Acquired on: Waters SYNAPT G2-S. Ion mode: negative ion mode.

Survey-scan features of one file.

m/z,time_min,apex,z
506.789,12.23,7.4e2,-
422.827,12.23,6.9e2,-
158.939,12.23,6.4e2,-
130.958,12.23,4.2e2,-
770.697,12.31,9.9e2,-
321.210,12.31,6.6e2,-
220.955,12.31,4.9e2,-
669.769,12.31,4.3e2,-
601.782,12.31,3.8e2,-
804.658,12.31,2.7e2,-
732.736,12.31,2.5e2,-
360.850,12.31,2.2e2,-
845.670,12.31,1.7e2,-
338.866,12.37,8.3e2,-
618.748,12.37,6.1e2,-
753.728,12.37,5.0e2,-
702.716,12.37,4.2e2,-
517.819,12.37,3.6e2,-
121.029,12.37,3.4e2,-
718.683,12.37,3.3e2,-
209.080,12.37,2.9e2,-
740.748,12.37,2.7e2,-
834.662,12.37,2.0e2,-
522.765,12.42,5.2e2,-
349.899,12.42,4.6e2,-
772.695,12.42,4.2e2,-
837.681,12.42,4.2e2,-
632.716,12.42,3.9e2,-
830.651,12.42,3.2e2,-
662.735,12.42,3.1e2,-
702.723,12.42,2.6e2,-
132.868,12.42,2.1e2,-
518.816,12.50,1.1e3,-
686.737,12.50,9.9e2,-
380.842,12.50,9.9e2,-
602.777,12.50,9.1e2,-
674.710,12.50,6.0e2,-
344.877,12.50,4.7e2,-
606.720,12.50,4.5e2,-
828.698,12.50,4.0e2,-
550.760,12.50,4.0e2,-
648.775,12.50,2.6e2,-
658.736,12.56,8.4e2,-
270.879,12.56,6.6e2,-
548.766,12.56,5.4e2,-
196.025,12.56,3.8e2,-
800.725,12.56,3.3e2,-
688.735,12.56,3.2e2,-
534.777,12.56,2.8e2,-
330.898,12.56,2.8e2,-
830.747,12.56,2.8e2,-
271.064,12.56,2.7e2,-
848.639,12.56,2.7e2,-
744.694,12.64,7.8e2,-
786.671,12.64,5.4e2,-
824.696,12.64,3.8e2,-
839.690,12.64,3.5e2,-
440.800,12.64,3.4e2,-
800.652,12.64,3.3e2,-
746.695,12.64,3.2e2,-
522.758,12.64,3.0e2,-
812.716,12.64,2.9e2,-
692.679,12.64,2.9e2,-
840.773,12.64,2.7e2,-
848.739,12.64,2.5e2,-
466.801,12.64,2.0e2,-
834.672,12.64,1.9e2,-
492.813,12.70,5.3e2,-
508.786,12.70,5.2e2,-
138.019,12.70,5.1e2,-
333.924,12.70,4.0e2,-
272.877,12.70,3.7e2,-
830.663,12.70,3.5e2,-
800.711,12.70,2.9e2,-
774.646,12.70,2.8e2,-
135.895,12.70,2.6e2,-
263.961,12.70,2.0e2,-
788.670,12.70,1.8e2,-
803.694,12.70,1.6e2,-
670.764,12.78,1.2e3,-
826.659,12.78,7.2e2,1
844.633,12.78,4.5e2,-
816.695,12.78,4.1e2,1
690.685,12.78,3.8e2,-
842.624,12.78,3.8e2,-
313.167,12.78,3.4e2,-
829.700,12.78,3.1e2,-
808.743,12.78,2.8e2,-
185.007,12.78,2.7e2,-
202.928,12.78,2.2e2,-
128.035,12.78,1.9e2,-
784.673,12.84,9.6e2,-
770.700,12.84,8.3e2,-
250.146,12.84,4.2e2,-
776.644,12.84,3.2e2,-
700.713,12.90,1.2e3,-
534.790,12.90,6.3e2,-
676.709,12.90,4.7e2,-
265.938,12.90,4.4e2,-
356.160,12.90,3.9e2,-
326.904,12.90,3.8e2,-
382.841,12.90,3.5e2,-
383.194,12.90,3.4e2,-
730.726,12.90,3.0e2,-
187.099,12.90,3.0e2,-
174.934,12.90,2.6e2,-
634.728,12.90,2.6e2,-
126.932,12.90,2.1e2,-
450.828,12.98,7.7e2,-
814.679,12.98,3.2e2,-
849.691,12.98,2.7e2,-
307.195,12.98,2.1e2,-
616.749,13.03,1.2e3,-
266.933,13.03,8.4e2,-
812.683,13.03,7.4e2,-
506.791,13.03,6.5e2,-
760.664,13.03,5.2e2,-
842.636,13.03,3.3e2,-
433.863,13.03,2.9e2,-
754.727,13.11,1.5e3,-
366.868,13.11,1.0e3,-
282.907,13.11,8.9e2,-
688.828,13.11,5.6e2,-
828.665,13.11,5.3e2,-
824.713,13.11,4.9e2,-
125.929,13.11,4.8e2,-
685.745,13.11,3.4e2,-
182.921,13.11,3.1e2,-
813.727,13.11,2.7e2,-
505.186,13.11,2.6e2,-
586.803,13.17,1.3e3,-
350.894,13.17,1.2e3,-
710.751,13.17,9.8e2,-
846.728,13.17,9.6e2,-
796.709,13.17,8.0e2,-
847.720,13.17,5.6e2,-
213.016,13.17,4.7e2,-
476.838,13.17,3.5e2,-
410.863,13.17,2.5e2,-
790.767,13.25,1.4e3,-
722.778,13.25,1.3e3,-
774.792,13.25,1.2e3,-
794.711,13.25,1.0e3,-
830.751,13.25,1.0e3,-
706.806,13.25,9.9e2,-
778.737,13.25,9.5e2,-
610.817,13.25,9.2e2,-
762.764,13.25,9.1e2,-
622.846,13.25,8.4e2,-
626.792,13.25,7.7e2,-
334.921,13.25,7.6e2,-
554.857,13.25,7.4e2,-
848.722,13.25,7.3e2,-
712.748,13.25,6.5e2,-
324.890,13.25,5.9e2,-
780.738,13.25,5.7e2,-
839.736,13.25,4.8e2,-
238.932,13.31,1.3e3,-
458.866,13.31,8.7e2,-
694.776,13.31,7.4e2,-
628.789,13.31,6.2e2,-
470.896,13.31,5.9e2,-
696.776,13.31,5.1e2,-
396.891,13.31,4.5e2,-
780.780,13.31,1.9e2,-
293.179,13.37,1.5e3,-
129.976,13.37,1.2e3,-
339.199,13.37,5.5e2,-
424.224,13.37,2.4e2,-
128.036,13.37,2.2e2,-
132.868,13.45,1.5e3,-
397.227,13.45,1.0e3,-
192.929,13.45,9.3e2,-
141.936,13.45,9.0e2,-
412.850,13.45,6.7e2,-
142.945,13.45,6.2e2,-
299.919,13.45,5.3e2,-
102.933,13.45,4.9e2,-
173.872,13.51,1.5e3,-
114.934,13.51,1.0e3,-
217.861,13.51,8.6e2,-
129.936,13.51,5.1e2,-
186.874,13.51,4.5e2,-
329.838,13.51,4.5e2,-
307.855,13.59,1.5e3,-
185.884,13.59,1.4e3,-
229.874,13.59,1.3e3,-
215.869,13.59,1.3e3,-
143.936,13.59,1.2e3,-
221.842,13.59,1.2e3,-
225.897,13.59,1.1e3,-
342.825,13.59,1.1e3,-
149.995,13.59,9.4e2,-
184.876,13.59,9.1e2,-
168.989,13.59,7.3e2,-
279.856,13.59,7.2e2,-
137.899,13.59,7.2e2,-
410.812,13.59,7.0e2,-
280.621,13.59,6.5e2,-
162.934,13.59,5.2e2,-
